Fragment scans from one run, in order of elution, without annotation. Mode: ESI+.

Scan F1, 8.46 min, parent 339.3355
98.0997|4 157.1337|9 171.1348|16 184.1704|19 211.2231|24 212.2443|7 224.0658|12 238.2194|19 257.7588|2 270.1781|14 276.2610|16 279.0903|19 279.1135|4 281.0900|11 281.1600|10 284.1751|20 294.3085|15 297.1154|13 319.1867|16 321.1326|19 336.9128|5 337.1050|47 337.3344|20 339.3373|100

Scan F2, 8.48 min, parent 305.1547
135.0668|15 165.0976|13 166.0979|12 187.0579|13 193.0796|21 204.0127|8 207.1227|15 246.1710|19 247.1452|12 249.1277|12 258.1291|11 281.8939|11 303.1083|13 303.2433|16 305.1577|100

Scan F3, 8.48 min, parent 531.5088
107.9675|41 117.0722|33 119.0843|56 145.1089|45 155.0570|31 155.1734|34 157.1012|37 161.1278|59 185.1294|35 187.1068|32 188.0986|33 203.0540|36 206.0882|34 215.1740|42 227.1655|41 231.2078|51 243.2105|33 272.3228|34 273.2553|34 322.2950|32 329.3252|31 336.9237|30 342.3427|34 355.3315|32 425.7426|31 463.2583|32 478.3523|35 488.2433|35 488.3575|33 495.4872|34 511.4849|100 513.5114|34 515.5095|39 528.2847|48 529.4335|49 529.8762|34

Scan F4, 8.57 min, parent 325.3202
89.0580|12 90.9735|9 97.0744|18 111.1178|18 123.1090|10 145.0439|10 158.9638|13 182.1522|10 182.2300|2 195.0460|10 196.1749|10 197.0252|9 221.2177|18 227.2523|9 228.2334|7 238.2867|13 243.2225|7 263.1684|9 264.2499|9 264.2726|16 265.1039|10 265.2560|11 266.2056|10 283.3175|18 284.2821|13 284.8154|9 285.2835|9 295.1411|9 308.2806|9 309.2728|17 310.1650|13 311.1497|9 325.3185|100

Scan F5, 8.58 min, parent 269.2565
87.0422|44 101.0577|45 129.9904|40 132.9814|42 135.0044|42 183.1276|32 184.0866|31 186.1109|45 187.1012|54 187.1203|27 188.1224|46 191.9017|79 200.0928|47 212.2065|41 215.0222|41 226.2554|32 269.2587|100

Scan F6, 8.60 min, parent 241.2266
82.9441|26 85.1000|18 98.9207|30 129.0944|12 143.0896|3 172.1219|30 180.1374|26 226.1240|37 241.2265|100

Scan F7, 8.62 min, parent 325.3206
83.0873|33 109.0999|32 196.1669|21 210.1786|21 214.1169|8 227.2557|23 229.2201|21 229.8918|29 239.9042|23 250.2653|35 259.1174|20 261.8932|15 262.1120|25 266.2678|37 270.1849|3 281.3170|16 282.3198|29 284.1821|23 285.2775|18 285.3194|3 307.2173|25 308.1485|26 309.2803|16 323.3099|19 325.3211|100

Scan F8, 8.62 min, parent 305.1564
90.9775|15 93.0045|12 107.9677|22 112.1095|21 113.0630|31 159.9979|21 177.1137|14 191.1206|17 207.0428|2 208.1113|21 208.8289|17 220.0693|19 237.9190|12 238.0755|18 249.1311|26 257.1242|17 259.1558|16 260.1265|19 303.1744|18 305.1563|100

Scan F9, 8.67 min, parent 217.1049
102.0860|20 149.0149|32 172.0885|35 203.1340|26 215.2096|20 217.1025|100

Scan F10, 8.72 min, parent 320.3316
99.1130|72 127.1506|100 151.0999|74 152.1394|58 166.1576|60 180.1782|61 184.8896|69 184.9139|76 194.1954|60 195.1913|67 201.1640|35 208.2066|83 222.2165|47 222.7710|29 225.2557|76 236.2330|67 251.2609|40 252.8739|56 264.2703|42 265.2768|97 266.2913|58 267.0056|47 273.9537|50 278.2816|53 278.7561|25 305.2908|86 308.0413|61

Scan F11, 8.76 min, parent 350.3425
94.0623|8 96.0901|6 109.0989|6 111.1155|8 114.0931|6 125.1297|9 137.1387|7 151.0998|6 161.1359|7 179.0670|4 181.1643|5 187.1429|6 217.1949|6 225.0201|5 240.0713|5 249.0785|9 255.1713|6 265.2411|6 276.8275|6 282.2758|8 282.8305|7 283.2085|7 294.1392|6 299.0114|7 304.3154|5 308.3310|5 309.1624|9 317.1347|4 321.3206|5 321.3315|4 322.3165|7 322.3482|9 346.9395|8 348.1997|8 348.2739|5 350.3413|100

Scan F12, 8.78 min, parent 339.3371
90.9778|11 93.0719|16 107.0835|16 116.1110|11 120.9835|9 123.1141|14 128.1051|10 155.0527|14 161.0968|14 163.1437|12 170.1459|8 171.1354|13 177.1619|11 181.9144|13 184.8842|12 196.1035|16 199.0686|12 205.1967|15 213.1905|14 227.2115|15 254.1053|14 254.2479|11 273.1612|16 279.2708|15 283.2720|10 292.2600|11 294.2858|10 297.1852|11 301.2468|11 302.8016|12 321.3121|15 337.0984|27 337.1368|9 337.1807|11 337.3252|15 339.3358|100

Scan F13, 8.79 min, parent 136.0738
134.9681|26 136.0738|100 136.1115|26 136.4667|28 136.4945|10

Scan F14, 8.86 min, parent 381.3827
89.0593|47 97.1004|64 107.9762|52 111.0848|62 125.1302|72 141.1064|58 150.9972|56 166.1576|49 171.1354|53 184.8875|65 194.1871|40 213.0889|52 224.2066|57 233.0778|31 238.1130|61 255.2348|38 274.1676|48 277.2907|51 314.9715|55 320.3242|70 321.3061|38 331.9331|29 336.3703|55 338.3357|44 339.1622|31 340.3606|40 341.3590|64 359.3360|55 362.3342|28 363.3151|70 364.3542|58 366.3379|37 367.3775|48 379.3573|46 379.3864|45 381.3878|100

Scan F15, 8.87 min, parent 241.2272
90.9740|22 113.1331|15 125.1475|27 126.0923|23 142.1570|27 172.1043|22 173.0995|21 184.8900|22 197.1015|19 199.2285|20 200.0826|23 201.9684|17 226.1757|34 241.2288|100

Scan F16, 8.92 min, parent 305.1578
80.9467|9 90.9721|7 96.0784|7 97.1239|1 112.0866|10 113.0718|10 138.0506|8 165.1059|7 192.1092|4 207.1235|8 221.2217|6 232.1226|9 263.8312|4 280.8911|7 281.0178|8 286.1604|8 298.9047|4 303.1412|5 303.1891|9 305.1575|100

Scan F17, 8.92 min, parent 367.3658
97.1043|51 123.1162|30 125.0919|32 125.1141|23 155.1419|27 160.0361|35 179.1282|32 184.8949|27 189.1610|27 201.9571|33 202.1069|28 213.0656|39 224.2304|36 233.0747|36 242.9230|45 252.7632|35 276.2819|33 280.1452|28 294.2721|47 296.1509|24 309.1378|38 319.0707|33 322.0894|33 323.2965|25 323.3573|35 331.3393|30 347.2098|33 349.2615|36 350.3290|36 351.3118|26 351.3379|28 365.1403|79 365.2731|25 365.3755|31 365.3843|41 367.3659|100

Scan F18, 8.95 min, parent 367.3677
90.9758|23 95.0793|17 121.0994|22 138.9139|17 157.1393|16 158.9689|14 162.9010|14 169.0894|24 173.0969|19 184.8868|23 184.9084|22 199.2139|22 199.9635|17 242.1396|28 252.8727|15 254.1052|16 260.1176|16 283.2753|15 295.1527|16 297.2022|15 300.8672|15 301.1156|22 303.2341|27 320.2722|18 321.0198|17 322.3071|18 322.3433|23 323.3037|14 323.8115|16 348.3035|15 350.3138|15 351.2074|17 365.1307|20 365.2009|15 365.3567|21 367.3690|100

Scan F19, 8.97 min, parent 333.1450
118.9127|87 134.9958|16 141.0993|52 153.1375|7 189.0243|23 189.1254|7 193.1080|61 197.9761|52 204.0561|95 206.1061|31 219.1779|71 233.0352|55 250.2597|64 275.1231|41 287.8445|100 290.1462|65 316.1722|48 331.2633|48

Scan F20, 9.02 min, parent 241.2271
90.0603|21 103.0708|20 106.9478|13 172.1069|12 197.1070|13 198.2279|20 223.1212|11 224.0845|12 241.2285|100

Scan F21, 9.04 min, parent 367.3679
85.1022|34 96.9241|28 97.1023|33 111.1204|18 121.1016|25 125.1297|21 128.1524|16 129.1036|21 132.9843|15 137.1410|16 186.0565|17 213.1904|13 214.2164|26 233.1566|13 244.1423|15 252.8707|19 253.2344|12 265.0921|23 281.0544|14 284.2941|18 285.3034|15 291.0918|17 306.1667|25 319.2589|21 320.2544|11 321.2585|15 322.8141|21 324.3090|19 334.2880|16 334.3207|22 349.1760|11 350.3415|18 352.2962|17 365.1423|27 365.3487|24 367.3717|100

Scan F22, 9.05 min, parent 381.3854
95.0851|20 107.9700|23 109.1072|25 111.0806|25 112.1161|15 126.1012|17 140.1045|29 141.1064|30 148.9325|22 149.1364|28 154.1232|14 183.1472|21 201.1244|23 221.2157|25 222.9965|20 227.0795|20 232.0711|29 241.1846|24 242.9322|21 253.1932|24 267.8800|14 271.1505|22 293.2736|26 296.3185|25 314.9961|19 320.3291|30 337.1769|14 338.3437|25 341.0284|18 341.1606|25 350.3733|18 363.3150|17 379.1924|16 379.3339|24 379.3684|34 381.3825|100

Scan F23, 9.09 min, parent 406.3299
109.1009|16 121.1038|14 124.0091|22 161.0664|14 184.8895|10 204.1385|13 206.0833|15 208.1634|14 210.0005|17 210.0466|21 221.1684|16 224.0815|13 233.0049|17 250.1810|15 262.9857|18 263.1244|15 266.1744|23 270.9770|12 306.3058|14 307.1101|7 319.3299|14 332.2192|14 337.8343|11 349.0273|14 359.2073|17 359.2827|17 360.3160|22 360.3613|16 361.2034|7 361.3267|15 362.3331|22 364.3996|13 404.1956|9 404.2475|12 406.3276|100

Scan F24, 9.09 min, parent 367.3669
85.0985|38 95.0793|41 97.1042|38 98.9151|34 133.0990|46 136.1161|48 137.0898|61 140.0480|34 151.1487|46 155.8484|57 165.1647|34 172.0339|27 174.9406|41 184.8895|27 191.1788|39 199.9687|80 203.1823|53 216.9282|34 238.2632|43 267.2719|43 285.3001|29 296.2296|41 297.2810|30 310.8846|52 313.1287|32 314.2484|26 319.0919|34 320.2579|44 322.2642|30 323.3179|29 324.3268|41 324.3591|28 351.3445|43 365.1378|46 365.3601|32 367.3713|100

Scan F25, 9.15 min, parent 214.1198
130.1043|47 153.9357|31 171.0417|35 173.0968|47 186.1026|44 198.1019|29 214.1194|100

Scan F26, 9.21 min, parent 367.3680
87.0574|49 90.9777|31 96.9202|28 97.1042|100 101.0633|48 102.0700|39 128.1411|32 137.0874|45 137.1293|42 151.1120|65 167.0814|52 179.1787|44 195.1662|59 199.9756|27 206.8975|41 213.1933|41 226.2234|41 232.2164|29 236.2023|25 241.2246|40 242.0993|59 252.2292|39 252.8826|44 255.2283|63 280.1984|49 301.2017|35 311.1335|52 322.3534|45 323.3131|52 324.3642|51 347.8805|27 348.3256|38 351.3303|40 365.1361|38 365.3558|74 367.3669|81

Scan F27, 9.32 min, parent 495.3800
90.9777|14 95.0870|13 115.0955|11 132.9889|15 149.1339|9 151.0997|18 158.9613|22 175.1247|14 184.8909|18 186.8899|12 190.0424|13 200.8650|13 200.9749|11 208.1146|13 209.1139|10 224.0737|15 226.9532|15 235.0182|16 252.8769|10 254.1019|11 283.2350|10 288.9451|11 294.9408|11 326.8883|14 456.3323|14 465.2133|13 475.3964|10 484.4305|12 490.7788|12 492.3657|10 493.2272|12 493.2909|11 493.3632|13 493.4162|11 493.5104|28 495.3786|100

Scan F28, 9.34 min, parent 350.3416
77.0382|5 83.0820|5 87.0556|5 109.1030|4 112.1227|6 115.0976|5 126.1302|5 128.1095|7 135.0812|5 158.9688|10 163.1471|4 165.1620|4 167.1353|5 189.0788|5 211.0909|6 215.9746|4 222.1659|5 225.1959|6 226.9497|5 242.7277|5 250.1337|5 252.1944|4 273.1774|5 279.2074|5 294.3129|5 304.2671|4 307.2773|5 308.1108|4 308.1736|6 308.3257|4 309.0713|4 321.3356|4 322.3125|4 323.3250|6 333.3180|6 350.3429|100

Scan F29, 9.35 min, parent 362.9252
90.9796|37 97.0748|26 153.0686|28 158.9646|100 159.9681|47 161.0083|32 164.0779|41 176.9739|28 179.1068|39 183.1552|21 218.0100|32 224.0814|17 226.0888|29 226.9498|79 227.9535|36 233.0806|9 233.9100|27 248.2162|28 259.0892|22 291.3020|21 294.9476|30 305.3391|32 317.2513|26 322.2177|48 324.1441|23 331.8930|19 347.2762|23 347.3244|16 354.3403|8 361.1442|66 361.2204|39 361.2700|30 361.2978|26 361.3355|26

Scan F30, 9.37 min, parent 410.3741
87.0537|14 102.0599|10 107.9720|11 111.1141|13 122.1013|11 135.1181|10 142.1179|17 166.0345|11 170.1510|12 174.0135|11 182.1476|14 203.0519|16 206.8888|11 216.9193|16 224.1171|10 243.9434|11 249.2258|10 303.3067|12 315.2995|13 320.3183|12 333.3035|14 338.3400|11 339.3459|10 344.9275|19 348.3367|10 367.3772|10 369.1857|11 376.3223|29 378.3452|11 392.3401|10 393.3525|13 394.8093|15 408.2466|12 408.3424|36 408.4515|12 410.3756|100

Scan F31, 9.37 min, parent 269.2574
102.0918|10 112.0508|15 132.9867|17 134.9993|15 135.0974|15 138.0878|2 154.0565|10 165.8885|18 172.0990|3 174.0476|12 186.1161|17 186.1622|2 187.0938|20 187.1129|24 194.0872|15 209.1024|26 215.1456|10 219.1829|8 224.1230|6 225.1929|14 226.2537|14 227.1523|19 227.2562|20 239.1447|12 239.2155|16 242.1611|14 251.1630|12 253.1994|17 254.1146|17 269.2611|100

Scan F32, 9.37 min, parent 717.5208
87.0500|26 97.1003|30 117.0875|26 119.0992|28 157.0694|23 175.1273|51 176.1366|28 178.0865|23 197.2269|25 226.9432|27 226.9613|33 242.1085|27 242.2323|29 242.8454|26 244.9412|24 303.1993|28 311.3263|27 320.8558|25 346.9947|27 369.3785|26 439.1726|25 442.3073|24 478.8281|23 487.8146|23 568.4640|25 582.3180|28 602.5402|24 666.4044|33 667.9031|27 715.0438|37 715.3335|24 715.4103|25 715.5379|29 715.5687|26 715.6783|33 717.5172|100

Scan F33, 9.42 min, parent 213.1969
97.0748|33 130.0851|56 131.0426|45 141.0992|40 143.0805|27 155.0501|4 170.1069|23 174.0083|45 196.1284|34 198.0990|24 213.1966|100

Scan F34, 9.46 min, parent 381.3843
107.9679|21 116.0830|12 151.1510|18 153.1448|14 154.0639|18 167.1713|14 182.1905|12 184.8921|13 185.8910|13 198.1858|14 214.9910|22 226.9446|16 232.1285|19 243.9403|12 244.8447|16 253.2216|13 262.2510|13 264.0959|13 265.2894|15 281.0276|17 281.7179|28 283.2517|11 293.3007|15 312.0599|15 312.8401|15 320.2969|12 322.3175|12 338.3447|22 340.3200|18 346.7799|14 378.3683|13 379.1848|15 379.2622|19 379.3319|15 379.3598|21 381.3846|100

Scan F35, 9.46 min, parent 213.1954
97.0983|13 113.0146|17 119.0623|14 130.0861|11 133.0829|12 150.9311|22 153.0587|18 170.0909|15 171.0417|14 174.1394|2 198.0906|5 211.0937|11 213.1971|100

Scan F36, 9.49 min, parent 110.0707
92.6982|2 98.5081|30 99.5135|27 108.5181|19 110.0740|100

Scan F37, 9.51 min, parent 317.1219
80.9456|95 109.0739|36 116.9393|44 124.0378|47 124.0865|48 125.0807|33 129.0745|35 130.1746|20 132.9911|65 147.1206|49 148.9348|52 182.8862|24 188.9121|40 191.0715|18 204.1185|22 204.1440|43 205.1395|29 211.8715|5 219.1681|45 222.2014|5 223.0914|52 239.1416|9 258.9547|48 287.1263|47 296.0822|64 302.0959|57 315.1759|100 315.2006|39 317.1234|40

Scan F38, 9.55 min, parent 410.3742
95.0831|20 109.0988|23 121.0993|22 125.1340|22 126.0900|21 128.1050|20 142.1213|25 167.1276|21 170.1509|23 207.1577|24 221.1830|19 224.2034|18 226.9476|43 238.2171|19 243.9495|18 250.1796|20 264.2348|24 276.2431|26 279.2505|19 283.2216|18 327.1147|23 335.1717|20 343.2225|21 348.3258|32 352.0795|19 359.3239|22 362.3263|18 367.3714|23 371.1581|22 376.3206|55 377.3312|48 391.8361|20 393.3764|18 396.3988|22 408.3501|43 410.3747|100

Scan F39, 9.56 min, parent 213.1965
94.0671|27 95.0676|24 130.9697|29 140.0434|25 153.1054|31 153.1743|26 154.0540|16 157.0743|18 170.0809|20 170.1861|19 195.1245|25 196.1812|16 199.1133|20 201.1045|2 213.1940|100

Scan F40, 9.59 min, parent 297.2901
80.9466|13 90.9753|12 92.9778|8 112.1139|7 113.1224|15 125.1273|13 138.1345|15 141.0921|17 150.1358|11 151.1143|13 159.0741|15 161.0158|14 184.8871|27 194.0041|20 196.2119|19 202.9158|11 203.1651|16 216.0972|13 219.1475|11 242.0497|8 245.1434|15 252.2733|16 253.2215|13 253.8800|9 255.2790|13 256.0448|12 256.1342|12 270.8819|13 280.1516|9 283.1713|10 286.1064|6 295.2242|12 297.2873|100

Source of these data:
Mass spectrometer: maXis
Run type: blank
Method: C18 reversed-phase, positive mode, maXis
Study: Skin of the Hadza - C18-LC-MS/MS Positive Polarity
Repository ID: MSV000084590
